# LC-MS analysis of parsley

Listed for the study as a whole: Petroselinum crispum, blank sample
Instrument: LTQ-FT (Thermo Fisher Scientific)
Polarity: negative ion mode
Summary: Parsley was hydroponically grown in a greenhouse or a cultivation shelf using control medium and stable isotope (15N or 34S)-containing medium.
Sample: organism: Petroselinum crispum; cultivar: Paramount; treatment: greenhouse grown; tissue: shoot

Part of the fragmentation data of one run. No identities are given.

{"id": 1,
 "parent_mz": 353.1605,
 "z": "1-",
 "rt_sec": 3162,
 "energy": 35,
 "peak_list": [[184.0380,86],[199.2200,85],[209.1967,289],[214.9975,144],[221.0456,86],[229.0783,103],[294.3523,151],[309.3150,529],[325.0614,191],[334.1526,86],[335.1632,750],[337.2620,821],[338.0116,1000]]}

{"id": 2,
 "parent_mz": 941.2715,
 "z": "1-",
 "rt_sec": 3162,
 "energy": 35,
 "peak_list": [[291.0819,33],[305.1994,31],[325.2668,58],[348.3371,31],[394.1354,65],[448.0587,33],[469.2145,1000],[471.0772,32],[489.5648,91],[537.6228,89],[609.3891,94],[615.1762,190],[715.4371,73],[717.4702,44],[760.6359,53],[761.7556,34],[777.5718,22],[820.9882,23],[899.1362,49],[905.3638,46],[911.4370,56],[923.2457,79]]}

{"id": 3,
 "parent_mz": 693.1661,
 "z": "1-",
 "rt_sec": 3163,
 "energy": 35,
 "peak_list": [[356.7072,33],[517.6530,68],[518.3749,298],[519.3782,1000],[548.5908,24],[549.3101,283],[633.3127,74],[634.2867,99],[635.5238,40],[640.5259,52],[650.4011,42],[651.3242,96],[653.6031,22],[658.5542,29],[662.3246,62],[675.5204,27],[676.1913,257],[677.4142,210]]}

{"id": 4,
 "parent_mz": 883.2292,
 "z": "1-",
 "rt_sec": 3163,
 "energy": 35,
 "peak_list": [[291.1115,29],[367.0364,90],[368.2556,48],[839.4939,109],[840.1213,1000],[866.4979,24]]}

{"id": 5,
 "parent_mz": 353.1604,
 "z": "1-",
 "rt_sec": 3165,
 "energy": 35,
 "peak_list": [[152.9153,320],[164.2117,126],[182.1437,113],[191.1634,72],[201.0241,72],[205.0956,192],[231.1675,118],[237.0369,293],[251.0305,86],[253.0660,86],[273.2397,99],[279.1748,45],[282.9991,152],[291.2364,65],[309.2109,1000],[310.0255,197],[311.1931,240],[312.3591,86],[317.3173,72],[319.2196,71],[321.3439,59],[323.2185,72],[324.3032,72],[337.1916,92],[338.1859,726]]}

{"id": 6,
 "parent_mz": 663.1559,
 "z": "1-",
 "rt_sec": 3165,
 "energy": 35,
 "peak_list": [[563.1722,1000],[587.1454,313],[631.0810,313]]}

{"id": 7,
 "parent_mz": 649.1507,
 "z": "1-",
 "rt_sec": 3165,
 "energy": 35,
 "peak_list": [[283.1688,20],[284.0458,26],[297.1118,56],[298.2005,81],[299.1182,81],[300.0869,28],[313.0934,1000],[314.2337,720],[355.0408,118],[356.1555,98],[473.3922,293],[474.3655,67],[516.8792,22],[518.0479,51],[589.3729,49],[590.2698,108],[607.0449,116],[608.1930,319],[631.2216,46],[632.2144,29]]}

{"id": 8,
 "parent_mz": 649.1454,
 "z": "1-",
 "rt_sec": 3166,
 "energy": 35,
 "peak_list": [[283.1776,21],[297.0991,39],[298.1376,77],[299.2612,24],[313.0991,1000],[355.0833,131],[473.3409,42],[516.9588,35],[588.2024,100],[589.2284,132],[605.0737,61],[606.2901,157],[607.2888,212],[631.3901,23]]}

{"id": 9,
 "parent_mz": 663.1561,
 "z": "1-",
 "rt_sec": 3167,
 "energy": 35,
 "peak_list": [[563.2502,1000],[587.1823,336],[631.0571,287]]}

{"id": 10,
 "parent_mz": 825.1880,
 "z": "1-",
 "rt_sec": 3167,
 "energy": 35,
 "peak_list": [[303.2074,32],[367.2694,29],[423.1762,27],[485.2813,65],[563.0756,38],[649.2486,50],[661.3264,32],[680.7663,42],[681.3810,129],[705.2195,35],[707.2339,67],[710.5227,24],[723.3058,55],[743.8107,41],[764.3184,67],[765.2474,24],[777.0367,146],[778.6685,82],[781.1076,1000],[788.0593,22],[789.2907,46],[792.5059,51],[797.4201,24],[803.0449,35],[806.7272,87],[807.5082,77],[808.4144,33],[811.3417,33]]}

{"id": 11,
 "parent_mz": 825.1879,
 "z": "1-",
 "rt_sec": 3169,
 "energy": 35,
 "peak_list": [[326.3831,29],[397.0544,22],[417.3674,32],[441.1859,21],[485.1549,44],[563.6775,23],[616.3831,23],[619.3581,23],[647.2103,22],[662.3777,56],[663.0874,28],[678.6899,32],[681.5884,77],[722.3567,25],[739.5584,32],[752.2825,25],[765.3375,51],[777.2300,27],[779.4774,33],[781.0238,1000],[788.4228,22],[792.2687,26],[795.2476,31],[806.4329,69],[807.5219,52]]}

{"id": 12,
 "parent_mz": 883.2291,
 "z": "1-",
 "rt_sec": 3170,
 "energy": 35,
 "peak_list": [[291.2871,58],[292.2191,43],[367.1442,96],[368.1481,73],[839.4740,106],[840.1125,1000]]}

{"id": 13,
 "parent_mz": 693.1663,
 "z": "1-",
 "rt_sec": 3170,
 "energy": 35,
 "peak_list": [[355.1395,65],[399.2049,128],[516.6238,214],[517.3881,820],[557.2047,72],[563.1017,47],[581.3394,50],[589.2686,46],[601.1997,76],[615.4559,51],[616.4396,124],[617.1140,52],[618.2819,67],[621.3851,57],[625.3419,100],[631.3128,214],[633.3547,448],[639.2621,114],[643.2480,316],[646.6231,45],[648.3237,188],[649.3234,667],[657.1116,263],[659.7016,58],[660.3832,180],[661.2812,261],[674.6052,333],[675.2471,1000]]}

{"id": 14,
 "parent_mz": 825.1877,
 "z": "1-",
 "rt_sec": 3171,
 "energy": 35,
 "peak_list": [[457.3218,30],[545.1791,23],[577.5983,24],[605.1507,20],[643.3747,24],[649.6395,66],[662.2528,26],[663.2935,65],[680.8036,51],[689.3303,28],[691.5444,42],[707.2929,73],[723.4282,30],[735.2393,40],[763.2451,29],[777.1455,46],[780.3672,105],[781.2509,1000],[803.3480,22],[806.4647,80],[807.4504,61]]}

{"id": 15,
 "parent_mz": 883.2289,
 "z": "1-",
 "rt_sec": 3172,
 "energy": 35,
 "peak_list": [[291.1459,30],[292.1680,23],[367.1125,67],[368.1960,62],[839.4504,106],[840.1392,1000]]}

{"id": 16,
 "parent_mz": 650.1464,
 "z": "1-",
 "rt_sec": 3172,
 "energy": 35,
 "peak_list": [[269.0461,37],[270.1791,22],[284.0508,23],[297.0427,35],[298.0531,85],[299.1913,85],[313.1382,1000],[314.1235,612],[335.2748,23],[355.1080,122],[356.0739,85],[455.1973,41],[473.3143,993],[474.3960,228],[516.7800,44],[517.3917,21],[518.1785,43],[587.4028,53],[589.1342,179],[590.1816,125],[605.2521,36],[606.2225,21],[607.0665,183],[608.1479,198],[613.3395,24],[631.2843,233],[632.4609,105]]}

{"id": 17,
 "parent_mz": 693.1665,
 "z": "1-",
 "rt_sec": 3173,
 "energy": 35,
 "peak_list": [[355.2725,56],[399.1945,122],[516.4479,88],[517.4600,513],[547.2106,94],[555.4224,64],[557.2216,122],[589.2844,65],[607.0633,62],[613.0891,43],[616.3782,48],[617.2534,89],[621.2919,52],[631.0428,93],[632.4057,92],[633.4078,335],[636.2645,58],[639.1192,90],[643.1978,143],[648.2322,115],[649.2100,474],[651.4060,55],[657.2834,185],[660.3353,323],[661.2293,265],[663.2873,55],[674.4149,245],[675.3978,1000]]}

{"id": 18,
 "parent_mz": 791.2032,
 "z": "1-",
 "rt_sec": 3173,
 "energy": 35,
 "peak_list": [[545.2737,27],[593.2094,25],[747.1655,1000],[773.2671,23]]}

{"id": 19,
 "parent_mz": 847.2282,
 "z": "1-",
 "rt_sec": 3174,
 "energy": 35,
 "peak_list": [[803.1859,1000],[829.3417,29]]}

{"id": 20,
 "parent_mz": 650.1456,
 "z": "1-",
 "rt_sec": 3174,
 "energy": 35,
 "peak_list": [[283.2586,24],[284.2227,20],[296.9915,24],[298.1273,95],[299.0143,70],[300.1766,47],[313.1371,722],[314.0928,490],[355.1343,103],[355.9826,79],[455.3251,42],[473.3183,1000],[474.4100,253],[517.9428,22],[587.3111,69],[588.2647,63],[589.2577,126],[590.2217,176],[605.2870,26],[606.4700,31],[607.3120,150],[608.1835,241],[631.3135,198],[632.3663,133]]}

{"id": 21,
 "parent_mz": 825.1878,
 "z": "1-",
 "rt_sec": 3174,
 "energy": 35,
 "peak_list": [[442.2264,166],[486.3206,87],[515.0465,73],[563.3740,201],[605.4359,54],[649.5081,115],[650.2001,75],[682.3708,70],[691.6409,141],[707.1957,87],[719.4207,52],[723.3821,241],[734.9136,69],[738.0621,193],[753.4545,59],[763.5933,60],[766.3165,71],[767.0015,102],[776.9759,99],[778.1872,66],[781.5897,457],[782.3897,1000],[784.0460,58],[792.5131,99],[793.8195,109],[796.3813,86],[807.3795,374],[808.4241,146]]}

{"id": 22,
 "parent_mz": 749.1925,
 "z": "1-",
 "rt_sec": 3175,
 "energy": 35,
 "peak_list": [[269.0934,53],[270.0656,40],[284.1614,60],[299.2286,164],[449.2528,29],[523.3557,29],[561.2200,245],[575.2296,530],[579.2440,75],[587.2398,345],[588.1473,1000],[589.2765,274],[593.2740,145],[605.2491,83],[606.1818,399],[607.2269,91],[629.0790,21],[658.2490,30],[659.2565,24],[661.2585,72],[687.1466,183],[703.0611,69],[704.4966,86],[705.1463,601],[726.4312,37],[729.9788,58],[731.2480,56]]}

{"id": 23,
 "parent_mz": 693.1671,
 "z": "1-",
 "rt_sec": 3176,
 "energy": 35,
 "peak_list": [[398.8339,65],[515.9504,55],[517.4250,1000],[547.1827,86],[555.2897,61],[557.2532,87],[571.8000,64],[573.1615,69],[598.8364,77],[605.3004,43],[606.7836,80],[615.3291,96],[616.3041,64],[617.4080,187],[618.3273,79],[631.0769,129],[632.5008,89],[633.3329,125],[639.2095,65],[643.1942,88],[647.4317,106],[648.4532,201],[649.3494,603],[657.4135,99],[660.2139,311],[661.2485,308],[674.2663,222],[675.2433,710]]}

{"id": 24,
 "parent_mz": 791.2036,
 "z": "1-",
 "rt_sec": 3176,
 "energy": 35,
 "peak_list": [[747.1653,1000]]}

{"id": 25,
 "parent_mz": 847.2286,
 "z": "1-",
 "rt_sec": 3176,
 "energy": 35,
 "peak_list": [[803.2622,1000],[829.3935,40]]}

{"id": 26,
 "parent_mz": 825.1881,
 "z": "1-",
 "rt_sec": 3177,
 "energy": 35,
 "peak_list": [[338.2605,33],[426.3779,33],[482.2576,42],[486.2655,64],[487.5745,36],[496.3533,39],[524.3948,34],[529.2743,34],[563.1367,59],[582.1213,31],[587.2997,42],[588.4398,64],[631.5807,47],[650.2397,45],[664.1779,33],[705.5731,35],[708.6872,61],[730.4843,43],[736.2824,32],[763.4012,53],[766.4627,98],[781.9247,1000],[783.0297,36],[793.5195,34],[794.2861,50],[804.2682,60],[807.3347,93],[808.3047,119]]}

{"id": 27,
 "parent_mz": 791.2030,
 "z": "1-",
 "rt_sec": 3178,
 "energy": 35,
 "peak_list": [[746.6506,222],[747.2593,1000]]}

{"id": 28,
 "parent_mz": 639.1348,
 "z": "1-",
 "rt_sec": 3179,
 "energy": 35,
 "peak_list": [[300.1125,64],[301.0973,180],[315.0742,109],[323.1290,42],[463.1315,1000],[477.1454,188]]}

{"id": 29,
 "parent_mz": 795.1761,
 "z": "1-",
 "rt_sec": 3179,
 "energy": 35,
 "peak_list": [[563.2324,23],[617.3926,53],[618.3948,86],[619.4157,56],[637.3887,21],[651.4350,24],[652.4725,27],[750.5070,370],[751.2656,1000],[762.1926,29],[776.1631,49],[777.3040,80]]}

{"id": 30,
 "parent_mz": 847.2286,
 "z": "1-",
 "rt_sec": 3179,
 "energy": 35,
 "peak_list": [[803.1573,1000],[829.4232,22]]}

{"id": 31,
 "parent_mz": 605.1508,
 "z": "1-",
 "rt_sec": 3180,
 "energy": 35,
 "peak_list": [[269.1555,1000],[311.1671,53],[443.1135,38],[455.2537,25],[473.1752,307],[545.1533,359],[563.1879,660]]}

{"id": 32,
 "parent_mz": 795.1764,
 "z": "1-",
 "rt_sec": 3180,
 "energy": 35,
 "peak_list": [[617.3689,40],[618.3892,60],[619.3173,20],[650.9710,36],[652.2339,21],[750.5113,353],[751.2139,1000],[762.4238,22],[763.4743,26],[776.3122,40],[777.2054,27]]}

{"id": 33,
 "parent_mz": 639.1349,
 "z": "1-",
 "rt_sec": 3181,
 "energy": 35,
 "peak_list": [[300.0723,55],[301.0556,172],[315.1038,99],[323.2079,33],[463.1651,1000],[477.1407,187]]}

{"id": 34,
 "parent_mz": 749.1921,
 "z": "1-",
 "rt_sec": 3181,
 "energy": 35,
 "peak_list": [[269.0946,57],[284.1542,95],[299.1275,205],[449.2535,36],[474.1429,37],[561.2113,396],[575.3007,1000],[579.3508,154],[587.3385,395],[588.1786,990],[589.2979,311],[593.1797,260],[605.0751,112],[606.1923,446],[607.3222,186],[661.1001,104],[663.0535,64],[686.6738,95],[687.2990,135],[688.2963,49],[689.3419,46],[703.0308,133],[704.5442,239],[705.2634,714],[706.4230,49],[707.4982,45],[730.4244,63],[731.3490,128]]}

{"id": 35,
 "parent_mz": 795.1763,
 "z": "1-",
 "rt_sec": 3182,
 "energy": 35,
 "peak_list": [[618.3857,30],[751.0750,1000]]}

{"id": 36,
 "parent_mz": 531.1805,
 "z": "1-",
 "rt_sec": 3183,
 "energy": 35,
 "peak_list": [[209.0448,27],[225.1390,25],[227.0754,150],[253.0279,1000],[270.2955,113],[271.0728,320],[277.1901,28],[294.9911,24],[330.1492,94],[384.1863,21],[401.2161,411]]}

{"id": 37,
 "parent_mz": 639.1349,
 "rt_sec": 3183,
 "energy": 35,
 "peak_list": [[300.1548,56],[301.1201,163],[315.0867,92],[323.1744,38],[463.1307,1000],[477.1354,188]]}

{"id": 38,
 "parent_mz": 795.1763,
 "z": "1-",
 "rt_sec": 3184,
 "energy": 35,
 "peak_list": [[285.1389,33],[484.9790,31],[487.4578,38],[542.1870,32],[556.4744,28],[561.2554,27],[563.3594,40],[615.8129,38],[619.1381,124],[620.3862,60],[633.2391,46],[650.3187,31],[669.6348,30],[675.3976,39],[676.2455,32],[694.2000,59],[709.8121,39],[718.6328,46],[720.5779,52],[734.4150,118],[735.6424,40],[747.5634,42],[752.0200,1000],[762.3205,38],[764.2704,94],[771.5132,117],[777.4385,93],[778.5691,61]]}

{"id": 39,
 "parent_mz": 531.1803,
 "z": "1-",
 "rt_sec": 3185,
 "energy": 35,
 "peak_list": [[209.1455,21],[225.1668,30],[227.1575,154],[253.1042,1000],[270.2643,102],[271.1522,324],[277.2192,21],[295.1360,22],[330.1552,75],[384.1123,20],[401.1927,383]]}

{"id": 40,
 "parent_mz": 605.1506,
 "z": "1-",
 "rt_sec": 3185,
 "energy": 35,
 "peak_list": [[269.0995,1000],[311.0605,43],[443.1080,47],[455.2580,25],[473.1608,309],[545.1585,302],[563.1967,661]]}

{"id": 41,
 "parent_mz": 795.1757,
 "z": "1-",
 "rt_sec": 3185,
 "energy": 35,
 "peak_list": [[477.1661,68],[502.1027,111],[561.2911,84],[587.8082,78],[588.5211,81],[593.3079,72],[618.4218,160],[619.4359,178],[620.3935,242],[627.6934,76],[633.2167,151],[634.2263,79],[638.4390,60],[648.0489,122],[653.5400,68],[671.3112,76],[693.0210,99],[707.5648,61],[719.7236,83],[720.6395,151],[734.4446,120],[735.2218,99],[736.2367,81],[751.5052,629],[752.3374,1000],[763.8728,213],[777.7816,519],[778.6319,62]]}

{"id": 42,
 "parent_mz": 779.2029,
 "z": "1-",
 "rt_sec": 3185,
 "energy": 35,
 "peak_list": [[546.1505,31],[563.1752,23],[564.2145,50],[617.2214,144],[635.1888,111],[677.1505,45],[691.0518,1000],[717.0696,325],[734.9515,959]]}

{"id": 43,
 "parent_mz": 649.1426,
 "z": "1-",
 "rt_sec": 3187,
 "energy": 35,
 "peak_list": [[296.9995,27],[298.1985,58],[299.1085,23],[313.1216,665],[355.1668,96],[473.3666,120],[517.0610,23],[523.2759,34],[587.2145,28],[589.0463,1000],[605.0836,222],[606.3578,114],[607.2138,416],[613.2351,20],[630.3104,44],[631.2578,120]]}

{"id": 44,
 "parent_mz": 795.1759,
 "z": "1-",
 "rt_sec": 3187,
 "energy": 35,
 "peak_list": [[282.2755,44],[302.8673,77],[457.7838,74],[561.4754,63],[563.3088,50],[574.1812,77],[590.3050,79],[605.5916,103],[618.6019,42],[619.5567,58],[620.3777,180],[627.1244,43],[638.5524,72],[639.9470,41],[647.2001,63],[650.4858,41],[652.3035,40],[694.3952,54],[708.3181,52],[710.1955,110],[727.7974,78],[736.2252,69],[752.1729,1000],[753.0229,112],[763.6297,49],[764.3604,86],[777.3993,179],[778.3603,184]]}

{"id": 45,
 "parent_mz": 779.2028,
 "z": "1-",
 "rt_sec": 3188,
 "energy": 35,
 "peak_list": [[546.2425,30],[563.2328,31],[564.2014,50],[602.3748,26],[617.1351,153],[635.2017,115],[677.1107,31],[691.0811,1000],[717.0771,313],[734.3268,67],[735.0065,911]]}

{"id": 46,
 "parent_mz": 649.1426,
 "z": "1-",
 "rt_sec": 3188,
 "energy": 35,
 "peak_list": [[298.0977,141],[311.1908,43],[313.1259,615],[314.2202,710],[355.1454,55],[356.1968,91],[452.3024,71],[455.3203,55],[473.4291,1000],[474.4011,341],[491.7575,54],[496.4979,66],[497.3054,54],[545.1490,42],[569.3934,47],[573.3954,51],[587.3694,56],[588.2775,53],[589.5005,270],[590.3948,425],[605.5126,162],[606.6570,134],[608.2064,476],[614.2941,138],[628.3387,99],[629.2061,45],[631.2546,371],[632.3218,327]]}

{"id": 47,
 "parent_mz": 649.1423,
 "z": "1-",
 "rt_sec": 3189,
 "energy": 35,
 "peak_list": [[269.1559,24],[283.1630,25],[297.0600,42],[298.2498,59],[313.1155,768],[355.0933,122],[473.4140,229],[487.3798,22],[516.7554,33],[587.2344,57],[588.4202,275],[589.2854,1000],[604.5760,80],[605.2286,394],[606.5399,181],[607.2296,490],[613.3301,22],[617.2936,30],[630.2537,56],[631.4013,157]]}

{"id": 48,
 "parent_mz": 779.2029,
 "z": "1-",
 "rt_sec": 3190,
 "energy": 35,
 "peak_list": [[546.2997,34],[563.1091,21],[564.1548,47],[602.4405,38],[617.2039,133],[635.2255,107],[677.1775,30],[691.0799,1000],[717.0373,313],[734.2877,79],[734.9872,821]]}

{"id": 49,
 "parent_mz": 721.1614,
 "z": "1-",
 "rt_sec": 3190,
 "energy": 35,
 "peak_list": [[269.0930,24],[270.1623,35],[545.3795,71],[546.1852,112],[547.1320,48],[564.2635,54],[565.3715,25],[576.4010,65],[577.3857,120],[605.1929,20],[616.5824,23],[617.2857,65],[618.3033,36],[619.3597,62],[677.0232,1000],[702.3195,30],[703.3639,40]]}

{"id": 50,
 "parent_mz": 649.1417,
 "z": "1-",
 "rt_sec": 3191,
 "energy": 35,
 "peak_list": [[297.0722,23],[298.0482,39],[299.1858,46],[311.1848,24],[313.1547,734],[355.1826,103],[452.2562,51],[473.2543,477],[491.3060,23],[496.3146,33],[516.8676,29],[523.2646,29],[587.4883,80],[588.4609,238],[589.1898,1000],[603.2513,30],[605.1498,727],[606.3998,175],[607.2576,399],[613.2166,37],[630.3027,53],[631.2964,191]]}

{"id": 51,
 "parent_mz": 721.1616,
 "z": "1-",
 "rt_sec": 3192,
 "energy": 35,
 "peak_list": [[269.1346,45],[270.0985,30],[544.9644,71],[546.2408,136],[547.3729,42],[564.1934,71],[565.1813,21],[576.2977,52],[577.3726,101],[617.1166,98],[618.4221,22],[619.3915,68],[659.4515,20],[677.0407,1000],[701.5967,22],[702.3355,44],[703.3411,56]]}
